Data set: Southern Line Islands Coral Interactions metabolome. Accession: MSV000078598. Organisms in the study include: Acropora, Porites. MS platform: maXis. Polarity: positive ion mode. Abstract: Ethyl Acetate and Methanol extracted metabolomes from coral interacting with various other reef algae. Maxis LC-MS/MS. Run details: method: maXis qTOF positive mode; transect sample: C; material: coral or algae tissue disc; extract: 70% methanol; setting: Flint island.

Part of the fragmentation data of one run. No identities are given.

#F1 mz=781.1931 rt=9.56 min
(155.1054 | 272)
(158.9634 | 303)
(191.1539 | 309)
(196.0834 | 285)
(207.1496 | 285)
(226.9548 | 418)
(281.0721 | 279)
(295.2476 | 297)
(302.1961 | 279)
(321.1754 | 272)
(351.1039 | 654)
(366.2224 | 303)
(400.2361 | 279)
(438.5069 | 315)
(441.3019 | 520)
(442.2967 | 272)
(505.0970 | 279)
(515.4103 | 272)
(777.4730 | 454)
(778.5131 | 490)
(779.4933 | 345)
(781.1825 | 999)

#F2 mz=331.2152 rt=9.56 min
(109.1061 | 999)
(123.0408 | 901)
(123.0871 | 721)
(124.0872 | 639)
(128.9472 | 606)
(129.0783 | 606)
(146.9779 | 508)
(149.1333 | 688)
(163.0168 | 671)
(186.1242 | 475)
(218.8718 | 737)
(219.1399 | 606)
(259.9299 | 295)
(264.7330 | 278)
(267.0632 | 278)
(275.1640 | 606)
(283.0208 | 541)
(285.1779 | 573)
(329.1889 | 966)
(329.3015 | 180)

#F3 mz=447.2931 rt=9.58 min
(106.9516 | 179)
(109.0988 | 105)
(155.0337 | 116)
(158.9627 | 116)
(161.0156 | 111)
(179.1022 | 111)
(210.0584 | 108)
(215.1222 | 108)
(321.2470 | 105)
(345.0523 | 119)
(347.7045 | 108)
(357.2138 | 111)
(374.2380 | 105)
(390.2692 | 113)
(390.3282 | 105)
(401.3122 | 129)
(419.2224 | 111)
(427.2066 | 132)
(445.2775 | 208)
(445.3416 | 137)
(445.3693 | 166)
(447.2924 | 999)

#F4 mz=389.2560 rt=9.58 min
(100.9138 | 188)
(110.1073 | 184)
(118.0912 | 175)
(137.1023 | 188)
(149.0250 | 592)
(175.1502 | 228)
(177.0995 | 206)
(179.1406 | 355)
(206.0994 | 202)
(253.1022 | 184)
(263.1700 | 188)
(266.2867 | 184)
(294.1681 | 184)
(299.2110 | 180)
(315.0487 | 184)
(331.1537 | 315)
(335.2772 | 180)
(347.1777 | 254)
(387.2016 | 451)
(387.2331 | 495)
(387.2841 | 210)
(389.2515 | 999)

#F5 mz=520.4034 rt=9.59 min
(123.0430 | 174)
(149.0945 | 100)
(163.1516 | 81)
(191.1061 | 167)
(209.1197 | 88)
(210.1190 | 99)
(232.1326 | 140)
(250.1433 | 999)
(251.1469 | 332)
(278.1402 | 220)
(296.1479 | 383)
(408.2801 | 164)
(409.2818 | 87)
(484.2620 | 119)
(517.3505 | 100)
(517.4440 | 130)
(517.4573 | 87)
(518.2430 | 106)
(518.3807 | 100)
(518.4146 | 90)
(518.5388 | 105)
(520.3978 | 342)

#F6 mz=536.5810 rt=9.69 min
(93.0402 | 41)
(95.0552 | 62)
(109.1029 | 40)
(123.0497 | 47)
(159.1219 | 51)
(212.0477 | 41)
(225.0812 | 52)
(254.2857 | 107)
(263.1939 | 41)
(282.3174 | 138)
(284.2949 | 72)
(308.3688 | 46)
(347.2036 | 48)
(371.1218 | 41)
(423.2868 | 47)
(478.4935 | 41)
(492.5456 | 354)
(513.6228 | 47)
(520.5792 | 72)
(533.4550 | 48)
(534.4680 | 42)
(536.5770 | 999)

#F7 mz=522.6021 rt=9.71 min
(97.0996 | 49)
(115.0761 | 52)
(134.0364 | 60)
(161.0585 | 72)
(177.1020 | 56)
(191.1044 | 46)
(225.0691 | 54)
(250.1470 | 97)
(251.1174 | 47)
(255.2693 | 46)
(265.1412 | 59)
(268.2974 | 56)
(296.1617 | 47)
(303.0860 | 47)
(333.1593 | 46)
(399.3327 | 48)
(482.2228 | 53)
(506.5249 | 63)
(520.3310 | 74)
(520.3721 | 62)
(520.4698 | 58)
(522.5955 | 999)

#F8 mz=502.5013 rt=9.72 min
(123.0496 | 227)
(137.0976 | 227)
(141.0713 | 272)
(155.1104 | 242)
(169.0513 | 343)
(176.0732 | 252)
(184.8854 | 237)
(221.1983 | 252)
(225.0393 | 222)
(227.9583 | 222)
(236.1332 | 242)
(252.8678 | 242)
(289.2220 | 278)
(303.1102 | 227)
(329.2329 | 237)
(393.2261 | 383)
(439.3027 | 227)
(457.2896 | 242)
(457.4066 | 257)
(483.3161 | 247)
(500.5107 | 333)
(502.4956 | 999)

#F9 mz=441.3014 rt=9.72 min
(111.0804 | 63)
(121.0662 | 75)
(124.0828 | 84)
(132.9877 | 79)
(137.1302 | 84)
(143.0712 | 65)
(147.1155 | 73)
(169.0225 | 68)
(177.1258 | 82)
(219.1281 | 73)
(250.1155 | 77)
(251.0859 | 63)
(263.0873 | 66)
(301.1901 | 84)
(303.1068 | 72)
(314.1306 | 73)
(355.2114 | 66)
(371.2213 | 82)
(372.9835 | 75)
(376.2463 | 70)
(438.5023 | 999)
(439.5076 | 425)

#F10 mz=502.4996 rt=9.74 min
(119.0860 | 381)
(139.0387 | 359)
(141.0525 | 458)
(159.1094 | 389)
(169.0541 | 397)
(177.0915 | 336)
(187.0650 | 397)
(277.1420 | 374)
(390.2596 | 480)
(393.2305 | 999)
(405.1889 | 366)
(413.3837 | 404)
(433.2833 | 465)
(439.4197 | 374)
(441.0651 | 359)
(443.3168 | 389)
(458.0923 | 351)
(487.3458 | 427)
(492.7254 | 473)
(500.4088 | 603)
(500.5201 | 816)
(502.4994 | 877)

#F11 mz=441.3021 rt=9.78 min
(107.0915 | 214)
(109.1028 | 235)
(113.0631 | 172)
(123.0783 | 172)
(151.0718 | 164)
(158.9662 | 155)
(165.1685 | 164)
(171.0105 | 176)
(189.0874 | 185)
(219.0220 | 168)
(233.0877 | 210)
(269.1783 | 176)
(269.3036 | 160)
(275.1178 | 193)
(329.2365 | 172)
(339.1510 | 180)
(371.1660 | 206)
(373.2064 | 176)
(377.1385 | 197)
(438.2824 | 189)
(438.5066 | 999)
(439.5067 | 458)

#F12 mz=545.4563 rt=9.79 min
(123.0399 | 174)
(153.0573 | 178)
(157.1271 | 197)
(279.2432 | 182)
(281.0253 | 174)
(281.0887 | 189)
(283.1413 | 174)
(287.2014 | 174)
(291.2394 | 185)
(375.3241 | 242)
(428.3011 | 246)
(429.2902 | 178)
(474.3184 | 246)
(502.4940 | 242)
(503.4554 | 178)
(503.4805 | 204)
(504.4949 | 178)
(527.4465 | 322)
(543.4404 | 363)
(543.4832 | 420)
(543.5641 | 178)
(545.4547 | 999)

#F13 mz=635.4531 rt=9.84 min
(158.9637 | 101)
(167.1467 | 71)
(179.1022 | 71)
(207.1407 | 81)
(226.9518 | 628)
(227.9570 | 71)
(229.0219 | 90)
(246.9060 | 85)
(283.2621 | 85)
(362.9279 | 70)
(378.1794 | 74)
(424.7747 | 81)
(470.4171 | 73)
(499.4115 | 73)
(500.2824 | 84)
(502.5091 | 71)
(514.4080 | 71)
(632.4572 | 123)
(633.4363 | 267)
(633.5309 | 135)
(633.9460 | 88)
(635.4498 | 999)

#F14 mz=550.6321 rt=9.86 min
(122.0272 | 59)
(135.1238 | 62)
(166.1752 | 81)
(167.1362 | 64)
(197.1186 | 66)
(207.1060 | 67)
(238.9890 | 94)
(254.2811 | 71)
(271.1704 | 73)
(322.2497 | 66)
(365.2211 | 67)
(372.3185 | 64)
(397.1281 | 60)
(471.8376 | 68)
(481.2650 | 70)
(483.2720 | 67)
(499.4540 | 63)
(546.9612 | 70)
(547.3248 | 64)
(548.3170 | 66)
(548.5734 | 86)
(550.6280 | 999)

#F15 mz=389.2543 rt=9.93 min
(46.9438 | 103)
(123.0407 | 94)
(125.0223 | 94)
(171.9329 | 100)
(184.8867 | 135)
(193.1457 | 89)
(226.9480 | 105)
(231.0622 | 103)
(251.1299 | 194)
(255.1134 | 91)
(259.1634 | 96)
(278.1599 | 91)
(279.1499 | 128)
(293.1445 | 91)
(303.2521 | 110)
(307.1848 | 94)
(331.1881 | 100)
(333.1781 | 96)
(387.2378 | 103)
(387.2761 | 87)
(387.3096 | 91)
(389.2506 | 999)

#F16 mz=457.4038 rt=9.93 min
(129.0556 | 362)
(151.1427 | 413)
(158.9837 | 379)
(166.8404 | 379)
(179.0647 | 362)
(180.0675 | 439)
(184.8934 | 405)
(198.1623 | 448)
(205.1287 | 379)
(209.0756 | 353)
(219.1781 | 344)
(247.2029 | 344)
(254.1701 | 405)
(287.1372 | 379)
(313.2034 | 344)
(319.1844 | 344)
(339.8329 | 362)
(371.2529 | 465)
(401.2678 | 388)
(417.3168 | 353)
(454.4357 | 344)
(457.4106 | 999)

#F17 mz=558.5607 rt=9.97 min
(122.0757 | 467)
(173.0833 | 427)
(207.1435 | 492)
(224.9170 | 362)
(226.9511 | 387)
(249.0717 | 427)
(258.1170 | 403)
(261.1122 | 588)
(263.1212 | 362)
(315.2041 | 379)
(359.2569 | 362)
(451.2089 | 395)
(469.3427 | 379)
(483.4157 | 395)
(492.2395 | 427)
(502.2072 | 371)
(525.8417 | 371)
(541.3904 | 395)
(555.3754 | 371)
(555.8416 | 419)
(556.4910 | 467)
(558.5589 | 999)

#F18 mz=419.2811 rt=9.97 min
(111.0847 | 527)
(123.1093 | 484)
(149.0229 | 730)
(158.9638 | 559)
(181.1670 | 537)
(191.1044 | 473)
(194.9341 | 451)
(205.0776 | 462)
(219.1223 | 559)
(269.1490 | 537)
(271.1609 | 451)
(291.2260 | 484)
(292.1574 | 527)
(304.1994 | 623)
(323.1439 | 473)
(331.1861 | 677)
(345.8031 | 484)
(359.2202 | 494)
(417.2718 | 720)
(417.2934 | 602)
(417.3317 | 451)
(417.3742 | 999)

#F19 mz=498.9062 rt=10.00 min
(90.9789 | 224)
(113.0568 | 155)
(124.0451 | 152)
(135.0036 | 152)
(158.9662 | 999)
(192.1293 | 183)
(217.1205 | 165)
(226.9505 | 551)
(227.9574 | 165)
(233.7599 | 179)
(239.1248 | 169)
(259.2245 | 155)
(277.1486 | 193)
(279.9821 | 165)
(323.3013 | 158)
(363.2653 | 165)
(433.2584 | 172)
(467.3139 | 190)
(478.5021 | 158)
(496.2793 | 186)
(496.3366 | 245)
(496.5437 | 169)

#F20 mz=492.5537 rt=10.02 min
(117.0766 | 74)
(121.0617 | 75)
(155.1077 | 77)
(177.1653 | 84)
(189.1392 | 80)
(194.0594 | 87)
(205.1342 | 99)
(218.9216 | 80)
(237.1142 | 104)
(270.3138 | 223)
(333.2678 | 77)
(345.2438 | 77)
(401.8258 | 74)
(405.2201 | 75)
(432.2632 | 75)
(435.2068 | 79)
(457.2697 | 87)
(489.3118 | 126)
(489.3481 | 74)
(490.2642 | 85)
(490.3047 | 102)
(492.5485 | 999)

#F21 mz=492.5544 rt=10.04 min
(111.0446 | 67)
(125.0978 | 60)
(150.9395 | 74)
(165.9750 | 58)
(169.1257 | 63)
(191.1811 | 55)
(232.1402 | 63)
(251.1161 | 55)
(253.1078 | 59)
(268.3026 | 74)
(270.3152 | 57)
(369.1451 | 65)
(379.2125 | 113)
(391.3974 | 59)
(449.7336 | 60)
(484.8961 | 60)
(489.3593 | 107)
(489.3916 | 57)
(490.3279 | 57)
(490.4355 | 93)
(490.5278 | 131)
(492.5480 | 999)

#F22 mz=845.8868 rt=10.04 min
(145.8458 | 100)
(224.1321 | 43)
(226.9529 | 87)
(294.9325 | 42)
(317.2491 | 51)
(368.3544 | 220)
(368.3912 | 66)
(369.3474 | 86)
(391.2045 | 42)
(459.4213 | 45)
(466.5325 | 151)
(467.5277 | 93)
(480.5159 | 999)
(481.5142 | 291)
(482.5243 | 76)
(491.2718 | 45)
(502.9290 | 46)
(505.8702 | 62)
(568.4254 | 43)
(785.5997 | 44)
(843.5620 | 46)
(843.6039 | 49)

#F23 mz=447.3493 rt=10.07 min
(128.9539 | 255)
(149.0209 | 466)
(152.1574 | 239)
(158.9656 | 494)
(179.9928 | 289)
(180.9955 | 255)
(183.1035 | 239)
(249.1061 | 244)
(263.1273 | 289)
(266.1013 | 255)
(277.1750 | 233)
(293.1787 | 233)
(317.1716 | 278)
(384.7679 | 250)
(387.3411 | 233)
(389.2346 | 239)
(390.2295 | 311)
(413.2247 | 278)
(445.2815 | 955)
(445.3258 | 688)
(445.3593 | 999)
(447.3532 | 333)

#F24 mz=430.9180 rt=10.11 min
(151.0816 | 199)
(158.9620 | 999)
(163.1108 | 181)
(165.0861 | 186)
(175.1131 | 195)
(177.0887 | 221)
(177.1602 | 212)
(208.9548 | 225)
(214.1190 | 195)
(226.9463 | 225)
(237.1068 | 225)
(255.1516 | 195)
(335.1894 | 181)
(345.2124 | 203)
(356.2511 | 195)
(369.2758 | 177)
(373.3064 | 195)
(413.2368 | 177)
(415.3271 | 181)
(416.1469 | 177)
(429.2849 | 385)
(429.3282 | 385)

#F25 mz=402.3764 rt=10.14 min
(104.1096 | 114)
(106.0785 | 92)
(107.0915 | 103)
(114.0918 | 90)
(117.0644 | 99)
(119.0845 | 88)
(127.9794 | 112)
(150.0909 | 999)
(151.0930 | 235)
(163.0701 | 106)
(223.1384 | 97)
(237.1589 | 108)
(242.2897 | 97)
(265.1056 | 101)
(287.2689 | 90)
(294.1133 | 95)
(331.2142 | 117)
(345.2081 | 90)
(345.2429 | 99)
(347.2479 | 97)
(358.1470 | 99)
(402.3749 | 486)

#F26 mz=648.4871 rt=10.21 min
(128.9652 | 262)
(190.1234 | 364)
(226.9494 | 284)
(242.9230 | 334)
(245.1194 | 296)
(247.0808 | 250)
(286.1441 | 999)
(287.1478 | 309)
(304.1514 | 868)
(322.1649 | 567)
(350.1608 | 444)
(375.3201 | 318)
(378.2294 | 898)
(406.2213 | 677)
(462.2819 | 711)
(490.3580 | 457)
(491.3608 | 356)
(518.3584 | 284)
(537.2808 | 275)
(645.5538 | 402)
(646.4232 | 339)
(646.5345 | 284)

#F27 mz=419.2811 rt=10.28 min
(113.0588 | 135)
(123.0385 | 132)
(155.0656 | 141)
(173.0804 | 138)
(196.1139 | 132)
(199.1441 | 132)
(265.1086 | 180)
(272.1742 | 177)
(291.2087 | 157)
(291.2393 | 141)
(293.1339 | 218)
(306.3271 | 186)
(317.1466 | 151)
(347.2996 | 154)
(359.2588 | 161)
(372.2341 | 164)
(374.3182 | 135)
(401.3116 | 135)
(417.2503 | 308)
(417.2809 | 167)
(417.3691 | 296)
(419.2757 | 999)

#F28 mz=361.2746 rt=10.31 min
(96.9173 | 137)
(104.9662 | 183)
(152.0665 | 367)
(158.9645 | 999)
(188.9122 | 348)
(205.1287 | 358)
(219.9478 | 183)
(227.0380 | 339)
(231.0592 | 385)
(235.0944 | 229)
(243.1050 | 293)
(273.0879 | 293)
(276.1718 | 578)
(293.1275 | 293)
(299.1624 | 312)
(301.1347 | 284)
(302.7498 | 394)
(305.1475 | 220)
(319.7038 | 257)
(338.9786 | 137)
(343.1578 | 348)
(359.1758 | 229)

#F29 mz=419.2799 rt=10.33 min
(90.9801 | 839)
(116.0517 | 819)
(124.0206 | 939)
(125.0356 | 859)
(153.0523 | 839)
(193.0820 | 979)
(197.1186 | 859)
(219.1898 | 939)
(223.0996 | 939)
(235.1279 | 859)
(237.1035 | 819)
(251.1614 | 859)
(291.0932 | 819)
(306.1356 | 859)
(320.2271 | 959)
(347.1921 | 819)
(349.1598 | 959)
(373.3023 | 999)
(377.2504 | 819)
(416.2847 | 879)
(417.2607 | 879)
(417.3679 | 959)

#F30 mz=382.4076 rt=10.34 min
(91.9853 | 74)
(92.0177 | 61)
(109.1049 | 65)
(111.1160 | 56)
(121.0662 | 65)
(122.0558 | 61)
(133.1024 | 67)
(135.1145 | 67)
(137.1301 | 57)
(138.0663 | 56)
(141.1493 | 56)
(158.1543 | 999)
(159.1592 | 91)
(172.1787 | 71)
(181.0758 | 72)
(187.1873 | 70)
(204.0384 | 64)
(215.1248 | 64)
(233.1150 | 70)
(284.3314 | 67)
(317.1573 | 57)
(382.4058 | 725)

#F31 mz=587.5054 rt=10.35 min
(135.0868 | 142)
(137.0975 | 147)
(165.1020 | 128)
(179.1100 | 153)
(223.1442 | 139)
(303.2279 | 142)
(375.3163 | 208)
(376.3233 | 139)
(443.4085 | 130)
(488.4180 | 136)
(499.4774 | 275)
(500.4915 | 258)
(525.5135 | 166)
(541.4501 | 130)
(545.4310 | 142)
(554.8702 | 136)
(569.4891 | 222)
(584.3925 | 269)
(584.4544 | 155)
(585.3300 | 183)
(585.4862 | 999)
(587.5019 | 996)

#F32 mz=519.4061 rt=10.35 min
(147.0671 | 126)
(153.0548 | 119)
(191.1043 | 133)
(214.2179 | 114)
(251.0930 | 109)
(264.2118 | 128)
(270.2743 | 186)
(270.3130 | 169)
(276.2479 | 111)
(284.2978 | 123)
(293.1445 | 121)
(310.3147 | 119)
(347.2514 | 111)
(377.1578 | 121)
(417.3209 | 172)
(461.2779 | 111)
(474.7995 | 114)
(516.4708 | 162)
(517.3769 | 271)
(517.4168 | 285)
(517.4456 | 261)
(519.3989 | 999)

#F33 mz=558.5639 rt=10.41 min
(122.0953 | 270)
(145.1017 | 171)
(189.0901 | 164)
(216.9283 | 229)
(220.1425 | 168)
(226.9488 | 229)
(251.1266 | 185)
(258.2800 | 164)
(276.1320 | 144)
(315.1541 | 150)
(317.0933 | 144)
(353.0162 | 144)
(399.2567 | 147)
(419.2787 | 144)
(471.4182 | 280)
(483.3900 | 178)
(499.3604 | 147)
(505.3559 | 144)
(555.4546 | 205)
(556.3593 | 175)
(556.4803 | 157)
(558.5577 | 999)

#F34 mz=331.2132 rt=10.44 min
(119.0664 | 158)
(137.0603 | 145)
(144.9917 | 155)
(174.1007 | 99)
(191.0687 | 105)
(192.1376 | 102)
(193.8519 | 96)
(197.1468 | 139)
(200.1060 | 96)
(240.2679 | 168)
(242.1039 | 76)
(244.1584 | 115)
(263.1164 | 135)
(267.2325 | 112)
(271.1281 | 112)
(273.1474 | 96)
(273.2362 | 119)
(289.1612 | 142)
(293.1686 | 122)
(302.9129 | 112)
(329.2042 | 112)
(331.2103 | 999)

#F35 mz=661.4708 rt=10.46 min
(176.1682 | 80)
(235.1341 | 115)
(251.0931 | 155)
(261.1828 | 78)
(291.2360 | 93)
(333.2537 | 81)
(349.1940 | 111)
(445.3596 | 102)
(447.3654 | 78)
(494.5634 | 90)
(537.0964 | 81)
(549.3439 | 103)
(571.5080 | 105)
(595.3615 | 83)
(616.8636 | 78)
(658.4962 | 152)
(658.5317 | 226)
(658.5420 | 87)
(659.3683 | 83)
(659.5110 | 106)
(659.5634 | 196)
(661.4623 | 999)

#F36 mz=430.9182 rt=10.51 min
(90.9765 | 247)
(123.0409 | 263)
(123.0784 | 230)
(147.1036 | 241)
(156.0713 | 269)
(158.9643 | 999)
(161.0206 | 313)
(179.1049 | 230)
(191.0908 | 241)
(201.1633 | 236)
(217.1207 | 247)
(226.9535 | 236)
(271.1283 | 247)
(279.2335 | 258)
(319.1797 | 230)
(345.2668 | 236)
(349.2093 | 252)
(374.2380 | 230)
(389.3144 | 252)
(429.0227 | 241)
(429.2325 | 351)
(429.3303 | 401)

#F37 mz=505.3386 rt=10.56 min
(139.0710 | 75)
(172.1051 | 81)
(178.0965 | 78)
(181.0757 | 78)
(191.0712 | 75)
(216.9355 | 97)
(242.9591 | 72)
(256.2690 | 136)
(281.1053 | 76)
(339.2094 | 78)
(388.2345 | 75)
(405.2284 | 73)
(415.4283 | 84)
(443.3514 | 84)
(445.2683 | 76)
(448.2689 | 119)
(490.3243 | 78)
(502.4652 | 114)
(503.2881 | 195)
(503.3244 | 253)
(503.4589 | 147)
(505.3348 | 999)

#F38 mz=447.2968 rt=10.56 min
(62.0793 | 143)
(106.9507 | 116)
(111.0782 | 102)
(153.0498 | 109)
(158.9719 | 109)
(188.9915 | 106)
(205.1230 | 111)
(225.0510 | 123)
(237.1005 | 139)
(267.1313 | 118)
(275.0780 | 104)
(279.0854 | 102)
(287.1439 | 102)
(343.2241 | 116)
(360.2100 | 185)
(389.2979 | 166)
(390.2371 | 173)
(399.2358 | 139)
(401.3014 | 111)
(445.2803 | 120)
(445.3613 | 333)
(447.2935 | 999)

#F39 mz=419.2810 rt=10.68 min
(107.0851 | 94)
(141.0900 | 90)
(208.1010 | 124)
(219.9033 | 99)
(243.0210 | 101)
(249.1120 | 96)
(265.1064 | 113)
(267.1571 | 94)
(277.1647 | 108)
(287.0863 | 92)
(287.1437 | 96)
(291.2374 | 90)
(292.1330 | 99)
(293.1306 | 101)
(322.2208 | 99)
(363.2608 | 135)
(375.2542 | 117)
(400.3230 | 92)
(417.2422 | 156)
(417.2926 | 404)
(417.3625 | 193)
(419.2769 | 999)

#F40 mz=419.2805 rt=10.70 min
(163.1563 | 254)
(171.0679 | 224)
(179.0698 | 224)
(193.0819 | 202)
(211.8588 | 207)
(229.8534 | 207)
(253.1079 | 194)
(263.1578 | 207)
(274.1180 | 233)
(293.1327 | 379)
(295.1547 | 254)
(303.0923 | 224)
(349.1756 | 202)
(359.2509 | 237)
(361.2436 | 198)
(363.1393 | 198)
(383.2852 | 198)
(417.2583 | 349)
(417.2866 | 237)
(417.3232 | 267)
(417.3753 | 353)
(419.2750 | 999)

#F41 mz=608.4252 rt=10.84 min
(111.1161 | 226)
(123.0849 | 184)
(163.1210 | 236)
(165.0510 | 203)
(236.1455 | 203)
(284.3025 | 217)
(309.2011 | 259)
(339.2794 | 203)
(390.9140 | 193)
(396.2405 | 207)
(471.4059 | 207)
(475.4159 | 184)
(540.2147 | 179)
(554.5773 | 212)
(597.7067 | 221)
(604.6509 | 179)
(605.4186 | 302)
(605.9142 | 198)
(606.2915 | 179)
(606.3820 | 226)
(606.7032 | 179)
(608.4170 | 999)

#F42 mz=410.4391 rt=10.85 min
(123.1181 | 136)
(136.1229 | 173)
(139.1302 | 173)
(157.1422 | 165)
(158.1557 | 470)
(159.0993 | 136)
(179.1048 | 165)
(191.1374 | 165)
(197.0825 | 193)
(197.1104 | 128)
(207.1435 | 165)
(219.1429 | 169)
(231.1381 | 160)
(254.9864 | 136)
(296.3327 | 140)
(349.2350 | 173)
(361.2273 | 132)
(365.1911 | 173)
(371.1677 | 173)
(393.2392 | 144)
(408.4109 | 209)
(410.4348 | 999)

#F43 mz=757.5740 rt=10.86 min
(177.1020 | 89)
(223.0612 | 102)
(236.1577 | 83)
(253.0704 | 81)
(262.1906 | 77)
(285.0066 | 75)
(320.1367 | 85)
(321.1469 | 77)
(353.0279 | 75)
(371.1025 | 75)
(403.2680 | 74)
(473.1749 | 74)
(481.0742 | 90)
(494.5650 | 104)
(547.4879 | 87)
(683.8662 | 96)
(753.5244 | 77)
(755.5308 | 85)
(755.5992 | 104)
(755.6309 | 98)
(755.6686 | 90)
(757.5698 | 999)

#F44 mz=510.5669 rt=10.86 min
(113.0631 | 104)
(137.0953 | 116)
(148.1166 | 111)
(215.1367 | 132)
(254.2837 | 273)
(257.3086 | 109)
(282.3175 | 167)
(283.3332 | 97)
(375.2318 | 97)
(381.8145 | 104)
(397.4228 | 118)
(397.7990 | 104)
(413.2936 | 100)
(419.2548 | 104)
(445.5194 | 102)
(475.8152 | 116)
(492.5453 | 148)
(507.3200 | 192)
(508.3314 | 153)
(508.4952 | 127)
(508.5813 | 591)
(510.5595 | 999)

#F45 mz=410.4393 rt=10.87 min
(112.0707 | 215)
(113.0970 | 275)
(149.1357 | 257)
(150.0266 | 203)
(156.1682 | 305)
(158.1535 | 263)
(172.1706 | 203)
(176.1577 | 215)
(183.0605 | 281)
(191.1044 | 251)
(222.1110 | 245)
(225.1080 | 275)
(263.1551 | 233)
(268.3105 | 245)
(284.2922 | 275)
(291.1546 | 203)
(306.2160 | 221)
(315.2075 | 245)
(322.3643 | 281)
(348.2575 | 263)
(408.2232 | 209)
(410.4390 | 999)

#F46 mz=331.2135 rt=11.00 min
(110.1028 | 638)
(111.0865 | 701)
(115.1037 | 531)
(117.0679 | 999)
(119.0857 | 829)
(123.0891 | 255)
(133.0747 | 467)
(133.0999 | 999)
(135.1722 | 616)
(179.0618 | 298)
(185.1260 | 850)
(189.1692 | 786)
(203.1805 | 701)
(214.1186 | 722)
(237.1554 | 616)
(261.0987 | 446)
(261.9323 | 977)
(273.1665 | 722)
(275.1702 | 807)
(329.2107 | 977)

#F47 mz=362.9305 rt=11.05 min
(90.9744 | 169)
(155.1523 | 181)
(158.9657 | 999)
(161.9206 | 197)
(167.1438 | 189)
(189.1611 | 169)
(191.0739 | 193)
(193.0844 | 354)
(207.1088 | 197)
(209.0847 | 201)
(226.9489 | 431)
(249.1795 | 189)
(273.1535 | 173)
(300.2889 | 197)
(303.1567 | 169)
(335.2182 | 169)
(347.2178 | 197)
(359.3114 | 177)
(361.1284 | 258)
(361.1701 | 395)
(361.2267 | 709)
(361.2720 | 878)

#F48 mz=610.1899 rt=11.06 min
(149.0447 | 119)
(151.1450 | 122)
(200.9535 | 120)
(221.0848 | 242)
(222.0851 | 120)
(225.0432 | 117)
(226.9556 | 166)
(239.0949 | 272)
(266.9996 | 122)
(281.0501 | 137)
(282.0488 | 114)
(283.2614 | 140)
(285.0122 | 129)
(286.0039 | 129)
(299.0597 | 176)
(355.0694 | 999)
(356.0724 | 384)
(357.0668 | 238)
(358.0701 | 127)
(385.2654 | 133)
(400.9856 | 275)
(418.9921 | 160)

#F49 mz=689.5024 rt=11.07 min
(97.1034 | 40)
(139.0432 | 38)
(205.1571 | 38)
(226.9533 | 143)
(235.1369 | 41)
(253.1112 | 62)
(284.9121 | 61)
(353.1134 | 47)
(361.2759 | 41)
(447.3018 | 41)
(577.3718 | 129)
(578.3732 | 46)
(579.3743 | 44)
(589.3706 | 40)
(631.3666 | 39)
(685.6262 | 41)
(686.4308 | 201)
(686.5719 | 74)
(687.4301 | 54)
(687.4962 | 54)
(687.5716 | 58)
(689.4949 | 999)

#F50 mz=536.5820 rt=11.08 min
(109.1006 | 146)
(133.0679 | 89)
(143.1019 | 81)
(161.1314 | 91)
(177.1309 | 110)
(218.9216 | 83)
(226.9613 | 91)
(242.9280 | 86)
(247.1370 | 91)
(251.1645 | 96)
(254.2837 | 162)
(281.1319 | 79)
(282.3188 | 127)
(284.2975 | 177)
(291.1542 | 81)
(361.2797 | 131)
(407.1756 | 113)
(463.2648 | 93)
(478.5379 | 103)
(509.3098 | 101)
(533.4289 | 89)
(536.5740 | 999)

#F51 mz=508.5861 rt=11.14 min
(135.1170 | 12)
(146.9152 | 10)
(233.1152 | 14)
(243.2914 | 10)
(254.2807 | 19)
(256.2665 | 15)
(256.3028 | 15)
(270.3168 | 16)
(282.3178 | 11)
(284.2958 | 13)
(285.2956 | 14)
(287.3247 | 11)
(335.1823 | 10)
(336.1924 | 10)
(465.5203 | 11)
(492.5388 | 19)
(505.3367 | 28)
(506.3415 | 15)
(506.5057 | 15)
(506.5658 | 20)
(506.7791 | 11)
(508.5823 | 999)

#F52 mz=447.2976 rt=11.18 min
(107.9684 | 125)
(172.1180 | 81)
(178.9899 | 81)
(193.0486 | 97)
(207.1373 | 77)
(264.0949 | 93)
(273.1770 | 85)
(276.1582 | 81)
(289.0726 | 86)
(291.2287 | 77)
(324.3105 | 79)
(333.1659 | 104)
(337.1229 | 86)
(362.1879 | 88)
(383.2930 | 90)
(401.2991 | 79)
(419.2090 | 79)
(429.3159 | 106)
(444.2465 | 88)
(445.2734 | 194)
(445.3563 | 217)
(447.2930 | 999)

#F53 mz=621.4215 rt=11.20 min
(101.1054 | 166)
(151.0713 | 138)
(158.9707 | 138)
(165.0926 | 182)
(207.0997 | 132)
(216.9214 | 135)
(226.9499 | 281)
(261.1498 | 132)
(312.3296 | 149)
(331.2500 | 132)
(334.2052 | 143)
(352.8958 | 163)
(451.2664 | 160)
(461.2696 | 129)
(521.5889 | 154)
(546.3967 | 135)
(573.3749 | 154)
(574.3428 | 160)
(618.4626 | 227)
(619.3252 | 194)
(619.4037 | 412)
(621.4211 | 999)

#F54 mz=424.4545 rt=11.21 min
(109.1026 | 64)
(123.0383 | 61)
(127.0734 | 61)
(149.1329 | 98)
(158.9634 | 107)
(161.1086 | 64)
(178.0963 | 81)
(179.1470 | 64)
(200.2014 | 235)
(201.2050 | 64)
(223.0939 | 65)
(229.2352 | 79)
(253.1078 | 73)
(253.1427 | 71)
(291.2321 | 71)
(331.2360 | 67)
(354.2061 | 76)
(362.9837 | 65)
(404.2309 | 79)
(422.2258 | 76)
(422.4382 | 84)
(424.4510 | 999)

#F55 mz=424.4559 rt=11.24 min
(99.0826 | 55)
(109.1028 | 59)
(123.0032 | 49)
(137.0533 | 55)
(161.0912 | 56)
(163.1489 | 48)
(167.1595 | 56)
(170.1578 | 70)
(172.1673 | 46)
(172.9837 | 63)
(179.0994 | 49)
(193.2178 | 50)
(200.1973 | 110)
(211.1182 | 67)
(219.0279 | 49)
(219.0928 | 48)
(228.2339 | 111)
(283.7010 | 47)
(337.2003 | 50)
(359.1572 | 53)
(422.3427 | 51)
(424.4521 | 999)

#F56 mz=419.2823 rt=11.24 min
(122.1065 | 197)
(131.1670 | 150)
(151.1574 | 173)
(158.0992 | 194)
(216.9152 | 143)
(217.0794 | 163)
(237.1099 | 194)
(279.1667 | 143)
(282.0741 | 143)
(291.1512 | 299)
(293.1399 | 160)
(322.1892 | 150)
(329.2005 | 170)
(351.1718 | 173)
(357.2324 | 150)
(359.2515 | 221)
(363.2462 | 160)
(416.4328 | 228)
(417.2487 | 398)
(417.2962 | 235)
(417.4385 | 177)
(419.2803 | 999)

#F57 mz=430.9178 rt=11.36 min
(158.9662 | 999)
(177.0861 | 250)
(226.9536 | 668)
(229.0458 | 297)
(251.1268 | 283)
(255.0562 | 256)
(277.1551 | 317)
(290.1908 | 297)
(301.1590 | 270)
(311.3021 | 290)
(315.1862 | 263)
(321.1610 | 365)
(331.1461 | 270)
(343.1838 | 270)
(346.2731 | 256)
(347.2639 | 378)
(359.2024 | 256)
(369.2129 | 277)
(373.2256 | 256)
(387.9014 | 304)
(428.2516 | 297)
(429.2603 | 304)

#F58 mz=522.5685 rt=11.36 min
(108.0534 | 56)
(158.9637 | 93)
(165.9573 | 56)
(193.0822 | 90)
(216.9240 | 56)
(254.2787 | 58)
(270.3161 | 66)
(277.1446 | 74)
(284.2988 | 58)
(325.2437 | 64)
(378.3764 | 54)
(385.2149 | 57)
(390.1941 | 59)
(426.7578 | 55)
(433.2913 | 70)
(481.4276 | 55)
(486.3091 | 63)
(506.5456 | 90)
(506.5564 | 56)
(519.3348 | 62)
(520.5826 | 870)
(522.5630 | 999)

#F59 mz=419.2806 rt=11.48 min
(107.0895 | 175)
(111.0385 | 218)
(123.0408 | 188)
(139.1114 | 188)
(152.0691 | 175)
(177.0517 | 175)
(183.0740 | 192)
(193.0878 | 184)
(195.0675 | 192)
(207.0690 | 201)
(256.1669 | 175)
(321.2004 | 196)
(333.1412 | 188)
(335.1494 | 184)
(357.3378 | 230)
(373.3104 | 192)
(379.1862 | 192)
(399.3010 | 175)
(416.4272 | 278)
(417.2483 | 329)
(417.2957 | 397)
(419.2760 | 999)

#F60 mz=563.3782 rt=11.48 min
(80.0727 | 97)
(113.0250 | 99)
(122.0779 | 107)
(137.0510 | 99)
(158.9648 | 498)
(172.1210 | 133)
(226.9532 | 999)
(242.2773 | 97)
(282.3179 | 165)
(321.2111 | 97)
(337.2259 | 97)
(406.9976 | 93)
(419.2425 | 101)
(435.3156 | 111)
(504.3300 | 105)
(560.4786 | 137)
(561.2682 | 103)
(561.3378 | 276)
(561.3804 | 191)
(561.4414 | 127)
(561.4875 | 131)
(563.3749 | 697)

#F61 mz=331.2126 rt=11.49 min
(110.9986 | 185)
(119.0903 | 199)
(122.0998 | 194)
(123.0805 | 163)
(123.1180 | 226)
(135.1192 | 149)
(155.0682 | 154)
(178.0674 | 217)
(181.1294 | 258)
(185.1209 | 181)
(197.8851 | 190)
(212.2330 | 154)
(245.1170 | 163)
(266.2604 | 158)
(271.0984 | 176)
(271.1574 | 167)
(273.1702 | 163)
(275.1145 | 154)
(287.2014 | 158)
(329.1801 | 203)
(329.3376 | 145)
(331.2115 | 999)

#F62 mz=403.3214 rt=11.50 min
(105.0723 | 539)
(123.0419 | 526)
(132.9865 | 565)
(135.0776 | 539)
(157.0199 | 591)
(179.0993 | 512)
(188.1335 | 579)
(188.9807 | 512)
(202.1551 | 526)
(257.1137 | 565)
(263.1582 | 683)
(271.0905 | 618)
(293.1378 | 552)
(305.2484 | 526)
(307.1535 | 867)
(314.2165 | 579)
(343.2118 | 631)
(344.2169 | 539)
(387.2941 | 579)
(401.2245 | 539)
(401.2700 | 999)
(401.3019 | 697)

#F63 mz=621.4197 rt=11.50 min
(109.1028 | 218)
(111.0783 | 193)
(128.8635 | 189)
(158.9612 | 312)
(191.1098 | 218)
(195.1008 | 201)
(217.0442 | 243)
(226.9528 | 337)
(227.9627 | 206)
(284.2870 | 185)
(296.3292 | 226)
(352.8745 | 201)
(369.1610 | 206)
(374.2376 | 193)
(436.3292 | 193)
(443.4128 | 201)
(461.3352 | 201)
(619.3815 | 362)
(619.4000 | 366)
(619.4900 | 867)
(619.5681 | 189)
(621.4171 | 999)
